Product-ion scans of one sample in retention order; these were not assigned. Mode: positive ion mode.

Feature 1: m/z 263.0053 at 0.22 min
144.9828[18];
154.9660[13];
162.9935[67];
172.9779[22];
182.9619[13];
185.0300[11];
190.9885[67];
200.9721[21];
218.9837[100];
219.9841[11]

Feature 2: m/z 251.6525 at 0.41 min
70.0665[3];
98.0606[8];
122.0965[4];
125.0705[26];
154.0745[3];
167.1174[29];
175.1183[3];
194.1275[4];
195.1123[100];
196.1152[8]

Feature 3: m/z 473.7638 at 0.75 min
84.0817[13];
129.1021[100];
130.0864[13];
147.1105[13];
214.1194[25];
234.1454[29];
240.1334[33];
244.0920[27];
343.1604[22];
464.7549[14]

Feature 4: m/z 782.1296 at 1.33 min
144.0806[100];
145.0832[12];
161.1073[20];
162.1106[2];
622.0278[22];
623.0312[4]

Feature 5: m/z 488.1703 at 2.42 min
84.0454[3];
130.0494[8];
163.0755[4];
164.0822[4];
165.0003[3];
195.0465[100];
196.0510[13];
197.0462[5];
221.0622[11];
238.0893[8]

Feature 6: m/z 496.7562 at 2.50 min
152.0704[18];
175.1186[28];
188.0923[57];
198.1138[36];
221.1284[45];
233.1280[33];
251.1388[25];
269.1495[100];
383.2016[26];
400.2289[39]

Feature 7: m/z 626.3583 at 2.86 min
101.0702[4];
175.1179[9];
197.1272[4];
271.1763[5];
339.1640[10];
541.0072[11];
622.0219[5];
623.0284[100];
624.0292[26];
626.3591[95]

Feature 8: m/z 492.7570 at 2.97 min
119.0490[10];
155.1164[29];
229.1992[24];
244.1633[21];
251.0692[29];
265.0838[100];
266.0883[12];
341.2147[27];
450.2365[19];
464.2465[18]

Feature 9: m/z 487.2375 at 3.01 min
119.0479[10];
129.1010[15];
136.0741[100];
137.0765[10];
147.0424[11];
181.0951[14];
226.1164[10];
292.1263[13];
390.1614[12];
407.1875[10]

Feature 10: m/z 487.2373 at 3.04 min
129.1013[12];
136.0738[100];
137.0770[10];
147.0405[9];
181.0952[7];
226.1149[12];
240.1304[9];
292.1253[12];
390.1591[10];
407.1874[11]

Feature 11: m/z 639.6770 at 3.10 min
129.1003[65];
169.1312[59];
226.1156[94];
263.1719[100];
291.1660[80];
321.1756[63];
383.1979[76];
400.2252[63];
592.3252[75];
592.8262[63]

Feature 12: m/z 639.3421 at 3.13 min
169.1313[100];
185.1623[94];
197.1247[70];
226.1155[49];
263.1716[57];
383.1988[60];
400.2238[48];
591.2452[35];
631.3241[35];
631.8297[46]

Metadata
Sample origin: Mus musculus
MS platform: impact
Method: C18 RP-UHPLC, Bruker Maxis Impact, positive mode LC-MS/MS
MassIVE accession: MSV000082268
